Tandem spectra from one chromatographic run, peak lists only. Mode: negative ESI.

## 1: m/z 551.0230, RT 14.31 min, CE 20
M/Z	norm. int.
113.0192	9
141.0167	100
183.0048	24
223.0196	37
265.0060	9
305.0007	39
305.0218	34
347.0110	22
368.9947	8
491.2513	7

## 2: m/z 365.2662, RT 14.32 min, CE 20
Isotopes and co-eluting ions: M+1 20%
M/Z	norm. int.
59.0136	26
118.9693	14
119.9474	5
141.0137	11
147.8666	5
198.9690	7
200.9469	8
217.1153	4
283.2632	100
285.1852	4

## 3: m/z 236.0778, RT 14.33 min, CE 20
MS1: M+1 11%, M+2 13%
M/Z	norm. int.
48.9762	47
57.9741	28
59.9933	18
63.9605	30
69.0982	4
79.9393	22
108.9412	29
132.0501	100
172.1326	15

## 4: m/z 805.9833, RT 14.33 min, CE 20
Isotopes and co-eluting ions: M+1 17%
M/Z	norm. int.
116.9690	5
223.0227	3
283.2632	3
299.7134	3
347.0103	5
350.8140	4
514.6290	5
734.5923	4
769.2752	3
805.9839	100

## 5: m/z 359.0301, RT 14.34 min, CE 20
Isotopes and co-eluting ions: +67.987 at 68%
M/Z	norm. int.
59.0136	37
113.0222	27
113.0372	9
141.0170	100
178.0616	9
226.1319	10
277.1827	50
293.1386	9
311.2150	13
316.2542	9

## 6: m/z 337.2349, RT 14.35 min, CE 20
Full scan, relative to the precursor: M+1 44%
M/Z	norm. int.
59.0137	20
116.9729	9
118.9694	4
121.9365	4
144.0739	7
235.1184	13
246.9302	4
255.2319	100
262.0605	8
301.1772	9

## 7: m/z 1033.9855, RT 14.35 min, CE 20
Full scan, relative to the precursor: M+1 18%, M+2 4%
M/Z	norm. int.
68.9948	3
112.9853	100
1033.9877	4

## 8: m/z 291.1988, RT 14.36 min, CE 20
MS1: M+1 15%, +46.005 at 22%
M/Z	norm. int.
79.9566	48
126.9984	6
136.9417	3
187.9895	5
190.1015	5
209.0762	8
225.8377	3
228.0551	3
288.3153	5
291.1998	100

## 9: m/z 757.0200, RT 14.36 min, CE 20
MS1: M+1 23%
M/Z	norm. int.
59.0137	18
61.9873	25
141.0154	36
197.7860	20
306.9897	23
347.0097	65
428.9885	35
429.0151	56
429.0513	18
511.0176	100

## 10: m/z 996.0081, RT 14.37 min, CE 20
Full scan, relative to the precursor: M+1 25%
M/Z	norm. int.
143.9920	15
357.9328	64
379.9320	58
469.9454	100
581.9574	86
593.9693	16
603.9585	72
805.9825	51
826.2925	15
984.5318	14

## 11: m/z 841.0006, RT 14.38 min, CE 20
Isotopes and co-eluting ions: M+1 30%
M/Z	norm. int.
79.9910	16
141.0179	28
306.9953	22
430.9836	34
512.9893	31
553.0065	16
594.9890	100
676.9961	97
759.0041	31
834.8913	15

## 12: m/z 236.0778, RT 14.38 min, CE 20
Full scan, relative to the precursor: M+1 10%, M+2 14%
M/Z	norm. int.
44.9780	11
48.9745	50
79.9405	48
116.9879	7
117.0368	24
132.0471	100
177.0925	5
185.7759	4
190.1580	14
211.8482	17

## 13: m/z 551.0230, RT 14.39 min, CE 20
M/Z	norm. int.
141.0160	100
183.0061	9
223.0184	32
265.0049	18
305.0002	40
305.0190	21
305.0978	10
306.9884	7
347.0099	14
387.0807	5

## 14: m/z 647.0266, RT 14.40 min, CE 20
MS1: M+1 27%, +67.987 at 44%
M/Z	norm. int.
59.0105	22
141.0182	16
265.0048	26
306.9945	14
319.0162	100
347.0070	58
383.7105	18
428.9950	26
483.0161	30
562.8666	15

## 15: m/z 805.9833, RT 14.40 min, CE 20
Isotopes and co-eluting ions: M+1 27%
M/Z	norm. int.
119.9417	6
141.0179	10
156.9171	9
276.8723	5
344.1873	5
371.3889	9
442.8804	5
521.3676	6
722.9229	5
805.9857	100

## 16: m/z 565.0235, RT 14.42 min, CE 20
M/Z	norm. int.
63.9189	17
113.0225	22
141.0180	44
183.0022	24
237.0123	43
265.0080	38
319.0135	100
347.0074	18
351.8628	14
394.3409	18

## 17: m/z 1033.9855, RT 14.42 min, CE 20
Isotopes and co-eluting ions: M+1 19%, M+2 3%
M/Z	norm. int.
68.9957	8
98.9361	2
112.9855	100
165.0667	1
283.2575	1
805.9866	1
858.9730	1
892.9840	1
926.5333	1
1033.9852	3

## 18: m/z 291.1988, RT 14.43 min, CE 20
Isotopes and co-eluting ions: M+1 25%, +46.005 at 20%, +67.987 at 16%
M/Z	norm. int.
46.0612	7
60.9887	2
73.8957	10
79.9573	33
80.9639	6
141.0177	3
147.0182	8
161.0253	5
273.1435	1
291.1990	100

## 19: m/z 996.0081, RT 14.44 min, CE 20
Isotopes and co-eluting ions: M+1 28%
M/Z	norm. int.
357.9312	74
369.9503	18
379.9301	19
469.9434	47
581.9551	86
593.9709	24
603.9589	43
693.9703	47
805.9821	100
909.8006	20

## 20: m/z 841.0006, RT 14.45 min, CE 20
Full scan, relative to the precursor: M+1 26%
M/Z	norm. int.
61.9886	15
112.9851	25
430.9887	47
512.9910	47
547.1434	17
594.9911	80
676.9957	100
758.9395	15
758.9976	43
759.0274	17

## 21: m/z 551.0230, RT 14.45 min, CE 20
M/Z	norm. int.
59.0157	5
141.0155	100
183.0042	15
222.9960	5
223.0181	9
265.0056	13
304.9998	21
305.0244	15
305.2173	6
347.0102	16

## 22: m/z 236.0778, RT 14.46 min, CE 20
M/Z	norm. int.
48.9761	45
57.9767	44
59.0132	34
79.9390	45
84.9320	19
107.0453	11
132.0472	100
136.1256	14
188.1089	23
218.0945	17

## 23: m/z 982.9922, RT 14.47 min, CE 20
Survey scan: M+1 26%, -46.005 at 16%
M/Z	norm. int.
61.9884	100
141.0142	30
309.2516	12
332.0448	10
639.8787	10
703.3521	10
807.9912	42
808.9935	49
818.9143	13
982.9951	25

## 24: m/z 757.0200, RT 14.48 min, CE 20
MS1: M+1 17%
M/Z	norm. int.
141.0146	42
265.0046	21
347.0108	100
387.0036	25
388.9969	39
428.9918	35
429.0088	64
511.0137	54
511.0559	26
593.0136	57

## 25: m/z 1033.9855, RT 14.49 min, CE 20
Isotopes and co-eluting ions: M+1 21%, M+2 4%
M/Z	norm. int.
68.9966	8
112.9851	100
113.9913	1
146.9636	1
270.1994	1
603.9688	1
869.7287	1
1033.9801	3

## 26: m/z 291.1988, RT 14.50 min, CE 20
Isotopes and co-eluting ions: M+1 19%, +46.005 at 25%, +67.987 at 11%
M/Z	norm. int.
59.0146	3
61.9883	8
79.9568	26
115.0778	1
201.8926	7
209.0750	2
271.0285	2
271.9732	4
291.1981	100

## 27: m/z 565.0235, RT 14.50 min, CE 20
M/Z	norm. int.
131.0165	26
141.0143	58
183.0050	79
238.0155	88
265.0046	29
319.0148	100
319.2303	33
327.2898	33
347.0109	35
357.0201	31

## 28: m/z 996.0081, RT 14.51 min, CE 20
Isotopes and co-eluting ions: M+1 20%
M/Z	norm. int.
151.0173	21
245.9177	15
257.9356	23
357.9316	25
379.9337	31
469.9445	100
581.9581	100
603.9600	51
693.9666	27
805.9827	70

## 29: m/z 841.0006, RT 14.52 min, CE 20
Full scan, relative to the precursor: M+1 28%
M/Z	norm. int.
61.9892	26
141.0179	20
430.9902	33
511.0187	28
512.9872	19
518.5596	15
594.9913	80
595.9882	15
676.9952	100
758.9953	28

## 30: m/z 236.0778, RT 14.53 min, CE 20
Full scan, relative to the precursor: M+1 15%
M/Z	norm. int.
48.9762	89
57.9766	28
63.9604	46
70.0286	22
79.9402	100
112.8715	31
114.0392	20
132.0484	40
147.0691	24
192.1143	50

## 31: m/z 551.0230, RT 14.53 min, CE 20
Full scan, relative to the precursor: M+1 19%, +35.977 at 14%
M/Z	norm. int.
141.0172	100
183.0057	15
190.8977	7
223.0192	37
265.0029	8
284.2650	6
305.0005	22
305.0204	12
347.0090	14
416.1716	4

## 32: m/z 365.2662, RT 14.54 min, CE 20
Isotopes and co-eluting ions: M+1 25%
M/Z	norm. int.
59.0154	7
91.1026	9
118.9688	37
125.0220	5
200.9525	8
200.9771	7
237.9779	6
247.1674	6
257.0768	6
283.2633	100

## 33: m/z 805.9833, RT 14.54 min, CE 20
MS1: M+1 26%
M/Z	norm. int.
41.0120	8
103.8694	12
152.0508	9
349.8663	4
373.0168	5
404.3334	9
543.2297	6
555.9790	4
687.4274	6
805.9846	100

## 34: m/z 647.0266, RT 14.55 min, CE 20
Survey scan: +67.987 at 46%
M/Z	norm. int.
141.0168	45
183.0033	17
319.0137	100
347.0116	30
400.9959	19
401.0199	63
416.7743	25
483.0143	22
506.2833	16
586.0610	17

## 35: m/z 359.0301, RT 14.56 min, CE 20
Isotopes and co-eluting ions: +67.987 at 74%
M/Z	norm. int.
59.0134	39
109.9154	11
113.0220	25
141.0164	100
145.1617	7
158.8250	6
207.1635	5
277.1828	16
322.9726	6
323.1662	7

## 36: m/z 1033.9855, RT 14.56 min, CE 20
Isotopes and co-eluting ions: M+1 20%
M/Z	norm. int.
61.9889	1
68.9953	9
112.9853	100
1033.9829	5

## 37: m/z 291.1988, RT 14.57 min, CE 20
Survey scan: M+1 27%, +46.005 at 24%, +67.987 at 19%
M/Z	norm. int.
79.9571	35
101.9657	2
139.1098	3
209.0930	5
269.0214	3
274.0403	2
282.7430	4
291.1978	100

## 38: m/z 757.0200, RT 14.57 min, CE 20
M/Z	norm. int.
265.0055	31
306.9921	11
347.0095	100
347.0477	11
429.0017	28
510.9867	14
511.0151	30
511.0484	11
511.9993	11
593.0026	15

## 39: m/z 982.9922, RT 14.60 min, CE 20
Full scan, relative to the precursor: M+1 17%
M/Z	norm. int.
61.9886	100
127.0004	7
138.8884	8
141.0179	15
146.9669	9
714.8663	8
806.9882	26
807.9885	14
808.9914	58
982.9893	25

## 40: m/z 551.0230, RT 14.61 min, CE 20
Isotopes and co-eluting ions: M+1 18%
M/Z	norm. int.
59.0158	12
141.0155	100
183.0018	30
223.0198	38
265.0059	24
283.2632	9
304.9984	19
305.0203	17
347.0111	20
347.0490	13

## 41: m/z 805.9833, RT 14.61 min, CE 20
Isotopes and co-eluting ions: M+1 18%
M/Z	norm. int.
106.9986	7
121.9441	7
210.9003	8
270.3082	7
387.2169	4
419.3641	8
446.5442	4
676.8315	4
785.9799	13
805.9855	100

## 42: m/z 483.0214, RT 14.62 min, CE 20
M/Z	norm. int.
59.0135	62
61.9877	58
113.0223	22
141.0158	100
183.0030	26
194.9860	19
237.0131	24
319.0152	24
422.2994	17
423.2985	19

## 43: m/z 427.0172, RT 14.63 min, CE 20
M/Z	norm. int.
59.0150	12
113.0229	7
125.0988	10
141.0156	100
183.0070	9
246.9052	6
255.1131	9
263.0137	6
338.9338	7
384.3583	11

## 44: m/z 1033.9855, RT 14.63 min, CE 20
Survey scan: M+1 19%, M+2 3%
M/Z	norm. int.
68.9948	8
112.9852	100
113.9881	2
1033.9865	3

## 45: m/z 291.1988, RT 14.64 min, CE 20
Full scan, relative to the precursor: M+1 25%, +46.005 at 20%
M/Z	norm. int.
56.0481	7
59.0131	7
77.0385	6
79.9571	30
191.1233	6
222.9088	6
238.0851	4
248.0117	3
282.2053	6
291.2002	100

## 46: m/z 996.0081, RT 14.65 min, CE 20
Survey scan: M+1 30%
M/Z	norm. int.
357.9280	46
379.9327	23
387.2171	13
469.9459	68
581.9576	100
593.9777	13
603.9594	31
693.9698	33
805.9868	39
827.9907	12

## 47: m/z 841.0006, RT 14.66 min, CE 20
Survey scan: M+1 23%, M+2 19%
M/Z	norm. int.
61.9886	28
143.9916	17
305.0004	15
430.9855	41
512.9917	27
567.0358	17
594.9923	77
595.9976	19
676.9913	100
758.9979	40

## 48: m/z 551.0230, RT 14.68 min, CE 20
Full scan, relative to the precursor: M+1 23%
M/Z	norm. int.
59.0140	15
141.0164	100
183.0043	23
223.0185	30
265.0058	25
304.9997	15
305.0316	18
347.0108	25
386.9995	8
387.0201	9

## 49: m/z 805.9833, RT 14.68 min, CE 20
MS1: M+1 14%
M/Z	norm. int.
118.9694	6
259.9261	5
284.2649	8
439.7105	5
541.6273	5
598.9606	6
655.8207	4
714.0553	4
785.9743	10
805.9857	100

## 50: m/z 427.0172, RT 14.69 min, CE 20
M/Z	norm. int.
84.0536	7
126.0223	7
141.0169	100
141.8361	9
183.0060	7
209.0158	8
214.9848	14
220.9138	7
262.9071	10
409.3306	8

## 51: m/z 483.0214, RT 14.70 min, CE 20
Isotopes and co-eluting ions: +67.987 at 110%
M/Z	norm. int.
59.0135	19
60.0157	13
61.9882	67
113.0228	29
137.0923	11
141.0152	100
183.0047	88
223.0593	22
422.2986	28
423.3051	13

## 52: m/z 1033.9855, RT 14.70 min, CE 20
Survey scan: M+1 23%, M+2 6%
M/Z	norm. int.
68.9957	11
112.9854	100
113.9904	1
385.1898	1
797.4409	1
1033.9843	2

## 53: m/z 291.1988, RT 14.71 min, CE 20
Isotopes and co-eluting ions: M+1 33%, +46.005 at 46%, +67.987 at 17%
M/Z	norm. int.
79.9569	28
99.8817	3
106.8718	2
138.0562	1
167.9762	1
185.0472	5
209.0757	3
216.7776	4
229.7677	1
291.1981	100

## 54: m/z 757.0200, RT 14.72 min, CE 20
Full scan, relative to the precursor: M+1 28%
M/Z	norm. int.
118.9694	33
204.8811	20
306.9919	32
347.0117	48
348.0470	24
429.0086	30
471.0001	32
511.0123	100
593.0251	26
675.0135	27

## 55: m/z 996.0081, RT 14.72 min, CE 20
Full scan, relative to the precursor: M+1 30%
M/Z	norm. int.
141.0151	30
245.9176	17
357.9295	49
379.9347	35
469.9450	70
581.9589	100
603.9602	50
693.9717	40
805.9781	39
827.9811	17

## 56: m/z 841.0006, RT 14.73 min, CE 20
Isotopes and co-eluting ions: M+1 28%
M/Z	norm. int.
141.0138	16
143.9924	17
266.9784	16
306.9889	17
430.9855	44
488.3471	16
512.9883	34
594.9946	100
676.9948	86
758.9982	44

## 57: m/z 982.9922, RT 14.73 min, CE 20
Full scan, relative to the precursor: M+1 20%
M/Z	norm. int.
61.9888	100
143.9922	8
223.0177	9
251.0174	5
438.9545	5
483.2966	6
806.9943	15
807.9889	26
808.9953	32
982.9858	9

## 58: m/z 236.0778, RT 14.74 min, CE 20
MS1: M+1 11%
M/Z	norm. int.
48.9751	48
57.9740	21
79.9397	100
89.9467	10
99.0153	26
132.0484	81
172.1347	49
188.1103	22
217.1051	27
218.1560	22

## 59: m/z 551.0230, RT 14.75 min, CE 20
M/Z	norm. int.
59.0136	8
141.0151	100
142.0190	6
177.0152	6
183.0046	12
223.0185	15
265.0062	24
305.0013	16
305.0239	10
347.0094	8

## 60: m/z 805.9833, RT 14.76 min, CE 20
M/Z	norm. int.
91.0018	4
141.0147	6
382.3230	4
582.1901	7
645.8713	5
716.0173	5
755.4841	5
765.9730	4
785.9747	4
805.9836	100

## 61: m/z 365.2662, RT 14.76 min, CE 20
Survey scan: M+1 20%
M/Z	norm. int.
43.0192	8
59.0148	18
100.1318	4
118.9699	12
156.9648	4
158.0206	4
201.0000	6
283.2635	100
358.2837	4
365.2657	6

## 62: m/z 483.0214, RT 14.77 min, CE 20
M/Z	norm. int.
59.0141	40
61.9868	59
83.0487	25
141.0171	62
183.0033	100
237.0142	13
319.0135	25
319.2265	23
422.3044	36
423.2697	18

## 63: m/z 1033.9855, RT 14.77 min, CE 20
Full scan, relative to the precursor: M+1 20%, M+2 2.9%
M/Z	norm. int.
68.9960	11
112.9855	100
118.9693	1
141.0172	1
1033.9855	6

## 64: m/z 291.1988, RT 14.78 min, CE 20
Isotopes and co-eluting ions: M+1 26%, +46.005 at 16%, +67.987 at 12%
M/Z	norm. int.
73.0291	5
79.9568	24
91.0594	4
204.1180	5
204.1554	5
209.0352	5
229.1201	4
247.1564	3
261.1452	3
291.1986	100

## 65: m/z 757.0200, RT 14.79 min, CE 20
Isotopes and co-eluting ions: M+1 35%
M/Z	norm. int.
141.0164	20
179.8102	19
304.9944	19
347.0099	100
347.0493	24
429.0118	87
510.9882	48
511.0167	76
572.8835	17
593.0227	25

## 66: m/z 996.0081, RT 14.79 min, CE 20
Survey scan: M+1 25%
M/Z	norm. int.
151.0208	15
249.7856	17
357.9305	39
469.9438	33
581.9565	100
593.9791	14
603.9610	50
693.9718	50
705.9859	12
805.9822	74

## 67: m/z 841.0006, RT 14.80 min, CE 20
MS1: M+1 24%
M/Z	norm. int.
306.9943	18
396.4273	17
430.9896	16
471.0024	22
512.9907	46
594.9896	51
676.9954	100
677.0287	22
758.9980	55
763.1866	18

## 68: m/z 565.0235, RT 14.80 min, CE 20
M/Z	norm. int.
141.0146	27
183.0025	42
237.0145	21
243.9275	18
265.0069	23
304.9945	26
319.0143	100
319.0505	26
347.0097	17
401.7379	17

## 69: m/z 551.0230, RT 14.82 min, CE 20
M/Z	norm. int.
116.9722	5
141.0156	100
183.0015	17
223.0199	41
255.2306	6
265.0066	10
265.0989	10
305.0007	25
305.0210	20
347.0089	21

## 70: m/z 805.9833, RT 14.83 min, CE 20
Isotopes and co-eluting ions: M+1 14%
M/Z	norm. int.
59.0142	7
141.0146	13
283.2632	11
307.9943	5
483.0225	9
515.2347	4
539.2196	10
618.0669	7
771.3970	5
805.9849	100

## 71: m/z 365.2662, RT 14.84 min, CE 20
M/Z	norm. int.
59.0135	33
138.1635	7
156.9619	12
200.9488	14
200.9703	8
201.1125	10
262.9590	8
265.1397	7
281.2490	10
283.2636	100

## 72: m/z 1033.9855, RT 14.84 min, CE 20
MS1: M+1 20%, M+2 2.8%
M/Z	norm. int.
68.9953	10
112.9853	100
113.9899	1
115.9945	1
118.9693	1
357.9311	1
1033.9839	5

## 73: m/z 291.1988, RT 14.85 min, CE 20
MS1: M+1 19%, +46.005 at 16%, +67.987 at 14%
M/Z	norm. int.
59.0132	9
61.9889	19
70.9417	5
79.9568	44
140.9601	4
169.2154	7
209.0805	7
231.0548	5
246.2832	6
291.1988	100

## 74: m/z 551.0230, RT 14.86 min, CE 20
M/Z	norm. int.
141.0163	100
141.1664	5
143.0222	6
183.0077	9
223.0179	26
265.0100	7
305.0007	15
305.0189	18
347.0108	14
521.4719	5

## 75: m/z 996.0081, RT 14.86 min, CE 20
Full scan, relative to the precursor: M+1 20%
M/Z	norm. int.
75.0087	16
116.9728	18
357.9310	42
392.7275	18
469.9442	100
581.9573	85
603.9563	45
693.9730	45
805.9835	60
827.9811	17

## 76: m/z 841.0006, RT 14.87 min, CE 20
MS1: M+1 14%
M/Z	norm. int.
141.0191	23
189.9950	11
302.1066	10
306.9876	13
430.9882	35
512.9905	27
594.9948	58
635.0120	22
676.9957	100
758.9977	44

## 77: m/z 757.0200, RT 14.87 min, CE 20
M/Z	norm. int.
141.0140	32
183.0063	21
277.1853	27
347.0094	53
428.2169	21
428.9936	31
429.0156	54
511.0109	100
593.0133	47
666.1562	26

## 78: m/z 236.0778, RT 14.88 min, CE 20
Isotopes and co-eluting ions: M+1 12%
M/Z	norm. int.
48.9756	100
63.9632	33
79.9384	43
104.0253	8
128.1432	59
132.0494	71
141.9768	31
145.0783	17
171.0202	22
190.1582	29

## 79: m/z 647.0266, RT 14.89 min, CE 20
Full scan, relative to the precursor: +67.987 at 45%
M/Z	norm. int.
141.0140	71
159.9393	12
223.0181	30
237.0135	25
307.0032	15
311.1671	23
319.0149	100
347.0124	22
443.0163	12
576.0847	16

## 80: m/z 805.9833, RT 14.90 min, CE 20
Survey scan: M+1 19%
M/Z	norm. int.
172.0254	8
180.1542	10
229.2623	8
301.3354	5
335.9464	6
345.8850	6
536.7694	8
674.4677	5
785.9617	8
805.9832	100

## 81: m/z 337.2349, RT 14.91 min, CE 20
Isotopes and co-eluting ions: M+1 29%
M/Z	norm. int.
55.9545	4
59.0131	5
96.9588	6
146.0941	3
162.0526	8
199.9765	4
255.2335	100
256.2416	7
299.1902	2
337.2340	3

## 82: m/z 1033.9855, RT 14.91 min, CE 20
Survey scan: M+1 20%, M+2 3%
M/Z	norm. int.
68.9954	8
112.9854	100
141.0137	1
1033.9858	3

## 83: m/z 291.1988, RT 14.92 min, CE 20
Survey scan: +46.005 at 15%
M/Z	norm. int.
59.0153	11
79.9569	21
79.9879	2
83.9772	3
118.1257	3
124.8587	3
128.1200	2
218.1920	3
280.8423	2
291.1988	100

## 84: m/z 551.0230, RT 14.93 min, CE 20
M/Z	norm. int.
141.0157	100
183.0057	21
223.0182	26
265.0067	19
305.0011	18
305.0187	17
305.2131	11
347.0104	14
347.0454	12
387.0018	7

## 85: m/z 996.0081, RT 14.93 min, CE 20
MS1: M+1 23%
M/Z	norm. int.
357.9326	67
379.9331	32
469.9409	82
581.9575	100
593.9780	46
603.9579	36
693.9736	42
705.9905	19
752.0922	19
805.9842	31

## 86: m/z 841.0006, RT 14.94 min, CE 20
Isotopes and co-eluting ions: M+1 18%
M/Z	norm. int.
80.0158	12
116.9691	14
141.0143	18
430.9832	29
471.0048	15
512.9877	40
543.2292	17
594.9953	100
676.9973	40
758.9998	40

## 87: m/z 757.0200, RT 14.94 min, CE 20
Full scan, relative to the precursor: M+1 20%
M/Z	norm. int.
59.0141	18
306.9998	14
347.0111	100
347.9367	20
428.9923	42
429.0100	32
471.0072	23
511.0141	56
593.0142	30
654.2726	14

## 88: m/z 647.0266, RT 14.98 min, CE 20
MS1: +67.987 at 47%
M/Z	norm. int.
183.0039	21
271.1144	14
319.0156	100
347.0108	41
366.8613	14
401.0208	30
401.0554	12
401.1600	13
425.8398	15
483.0157	30

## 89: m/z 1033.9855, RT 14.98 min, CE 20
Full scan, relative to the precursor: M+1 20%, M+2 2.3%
M/Z	norm. int.
61.9888	2
68.9953	14
112.9852	100
143.9910	2
482.5605	1
682.3138	1
804.1564	1
1033.9794	2

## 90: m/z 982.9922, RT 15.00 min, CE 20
M/Z	norm. int.
61.9886	100
113.0228	6
141.0219	8
517.0283	8
806.9926	15
807.9856	23
808.9931	51
894.9384	8
900.3718	7
982.9944	15

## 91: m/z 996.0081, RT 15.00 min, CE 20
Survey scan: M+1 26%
M/Z	norm. int.
279.9398	20
321.0083	19
357.9325	61
379.9293	43
469.9454	79
481.9598	40
581.9560	100
603.9554	36
693.9734	25
805.9839	61

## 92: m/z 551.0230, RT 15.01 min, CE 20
M/Z	norm. int.
141.0157	100
183.0038	32
223.0185	38
265.0082	16
305.0207	22
305.0605	10
347.0107	34
347.0435	10
387.0002	12
469.2822	7

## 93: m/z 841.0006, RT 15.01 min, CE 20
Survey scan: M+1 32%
M/Z	norm. int.
61.9892	33
430.9896	27
489.0432	18
512.9902	69
513.0154	18
594.9911	100
635.0089	23
676.9930	100
747.9505	25
758.9988	30

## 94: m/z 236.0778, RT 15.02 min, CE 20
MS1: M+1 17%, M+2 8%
M/Z	norm. int.
47.9312	6
48.9747	82
63.9608	9
79.9395	79
87.0268	10
93.0063	15
116.1212	7
122.8938	6
132.0474	100
133.9089	7

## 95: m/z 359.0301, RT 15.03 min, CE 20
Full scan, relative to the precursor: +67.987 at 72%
M/Z	norm. int.
59.0141	25
78.9193	2
141.0170	100
195.0247	5
238.0368	6
277.1806	18
289.1180	8
330.6738	8
339.1706	8
356.8407	2

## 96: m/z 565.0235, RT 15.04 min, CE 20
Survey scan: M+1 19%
M/Z	norm. int.
139.8603	15
141.0157	56
183.0035	47
237.0133	16
259.8253	24
265.0267	18
319.0173	100
319.2320	14
347.0106	30
491.6981	18

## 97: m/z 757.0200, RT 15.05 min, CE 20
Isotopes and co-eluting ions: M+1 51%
M/Z	norm. int.
141.0173	31
265.0081	18
283.2662	19
304.9776	21
347.0108	100
347.0481	22
429.0147	74
511.0151	84
553.0005	15
592.9992	22

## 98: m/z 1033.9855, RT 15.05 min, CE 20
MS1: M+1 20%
M/Z	norm. int.
68.9954	8
112.9855	100
1033.9850	3

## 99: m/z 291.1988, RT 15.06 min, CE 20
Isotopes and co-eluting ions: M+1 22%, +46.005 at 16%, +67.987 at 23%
M/Z	norm. int.
59.0134	11
61.9868	5
79.9574	18
80.9666	2
123.9451	3
147.1788	8
160.0799	2
209.0803	6
214.0488	3
291.1985	100

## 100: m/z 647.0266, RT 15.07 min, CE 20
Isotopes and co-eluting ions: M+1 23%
M/Z	norm. int.
66.9423	28
183.0011	37
246.9820	26
265.0437	28
319.0142	100
347.0114	50
401.0159	54
483.0213	53
483.0519	38
530.8936	31

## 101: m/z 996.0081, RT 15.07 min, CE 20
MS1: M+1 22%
M/Z	norm. int.
151.0148	24
357.9304	41
379.9342	21
412.1343	22
469.9421	72
565.9792	29
581.9548	100
603.9570	72
693.9716	93
805.9827	73

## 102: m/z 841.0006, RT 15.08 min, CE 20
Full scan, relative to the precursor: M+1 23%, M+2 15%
M/Z	norm. int.
59.0131	18
141.0157	34
223.0208	17
252.1810	19
512.9904	65
594.9931	100
595.0292	21
676.9944	89
714.9921	15
758.9987	16

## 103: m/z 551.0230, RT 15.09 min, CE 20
M/Z	norm. int.
141.0164	100
183.0063	14
219.2197	12
223.0206	14
265.0058	44
279.0028	10
304.9960	34
305.0203	34
346.0205	10
347.0103	18

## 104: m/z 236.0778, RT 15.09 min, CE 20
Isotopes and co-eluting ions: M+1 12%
M/Z	norm. int.
48.9756	23
63.9618	39
73.9675	10
79.9388	100
114.0369	16
132.0499	60
139.0730	15
172.1346	12
177.0935	10
228.8783	9

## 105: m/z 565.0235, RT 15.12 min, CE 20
M/Z	norm. int.
141.0181	24
237.0140	23
265.0046	54
277.0268	26
319.0160	88
319.0505	44
325.1810	24
347.0088	100
478.0864	28
545.9627	26

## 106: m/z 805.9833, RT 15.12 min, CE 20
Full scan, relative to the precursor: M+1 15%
M/Z	norm. int.
142.0211	7
265.0085	7
273.0828	9
337.2344	7
518.9166	8
523.9575	8
543.9514	9
631.8616	7
637.8864	6
805.9863	100

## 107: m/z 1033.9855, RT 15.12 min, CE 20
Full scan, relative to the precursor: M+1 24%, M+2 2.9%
M/Z	norm. int.
61.9872	1
68.9955	12
112.9854	100
121.9442	1
141.0286	2
820.1102	1
1033.9863	4

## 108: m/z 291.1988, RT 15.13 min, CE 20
M/Z	norm. int.
56.8942	3
57.0089	3
59.0144	2
61.9888	4
79.9573	56
80.9640	13
185.0898	8
240.2292	2
277.3117	1
291.1992	100

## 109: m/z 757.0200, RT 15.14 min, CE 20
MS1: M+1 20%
M/Z	norm. int.
141.0177	28
265.0045	33
272.3133	19
273.8448	25
277.1844	18
306.9943	17
347.0087	94
429.0090	82
470.9939	19
511.0173	100

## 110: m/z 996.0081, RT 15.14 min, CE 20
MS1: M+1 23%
M/Z	norm. int.
151.0181	15
338.1155	17
357.9323	57
379.9312	16
469.9424	88
503.9636	14
581.9581	100
603.9555	58
693.9682	28
805.9847	64

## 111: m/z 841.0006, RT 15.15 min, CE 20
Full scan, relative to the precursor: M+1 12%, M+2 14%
M/Z	norm. int.
306.9945	24
430.9877	24
471.0009	51
512.9885	64
591.4151	24
594.9946	100
676.9968	95
758.9977	71
790.4993	24
841.0014	22

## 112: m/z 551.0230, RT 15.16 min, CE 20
M/Z	norm. int.
141.0162	100
183.0040	27
223.0178	16
265.0069	22
305.0006	28
305.0209	20
305.2143	11
327.1579	7
375.4241	7
387.0018	7

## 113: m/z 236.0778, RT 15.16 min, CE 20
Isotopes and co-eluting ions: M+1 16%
M/Z	norm. int.
48.9761	19
57.9766	30
79.9395	94
87.9959	21
120.1511	23
132.0485	100
133.0539	37
215.9368	30
218.1510	28
227.9068	22

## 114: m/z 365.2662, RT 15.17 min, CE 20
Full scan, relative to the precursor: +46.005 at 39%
M/Z	norm. int.
61.9864	5
118.9692	25
160.9561	8
162.0205	8
200.9450	17
258.1254	7
282.9477	11
283.2639	100
331.7624	14
365.2669	9

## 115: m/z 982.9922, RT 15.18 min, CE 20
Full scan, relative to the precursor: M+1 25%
M/Z	norm. int.
61.9888	100
369.3881	12
455.3479	8
489.7969	8
806.9831	20
807.9864	20
808.9934	47
839.1682	8
900.9459	10
982.9868	21

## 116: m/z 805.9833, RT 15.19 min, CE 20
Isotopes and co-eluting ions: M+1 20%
M/Z	norm. int.
124.0735	7
141.0179	4
194.9859	4
290.3018	4
390.9598	6
456.0245	3
629.0175	4
666.4600	6
707.4685	4
805.9843	100

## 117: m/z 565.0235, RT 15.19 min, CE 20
M/Z	norm. int.
141.0151	58
153.1278	43
183.0056	27
237.0126	100
265.0114	40
319.0144	53
319.2303	36
327.1894	26
347.0098	42
401.0142	44

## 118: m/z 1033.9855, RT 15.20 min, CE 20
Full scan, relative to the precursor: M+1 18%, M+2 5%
M/Z	norm. int.
68.9954	9
112.9857	100
1033.9850	3

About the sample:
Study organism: Mesocricetus auratus
Mass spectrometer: Agilent 6545 QTOF
Preparation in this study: Right brain hemisphere snap-frozen, lipids extracted at CEMBIO; reversed-phase UHPLC (Poroshell 120 EC-C18) with Agilent 6545 QTOF-MS, positive and negative ESI, iterative MS/MS.
This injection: chromatography: Reversed phase; Agilent InfinityLab Poroshell 120 EC-C18 (100 x 3mm,2.7um); material: Brain
Data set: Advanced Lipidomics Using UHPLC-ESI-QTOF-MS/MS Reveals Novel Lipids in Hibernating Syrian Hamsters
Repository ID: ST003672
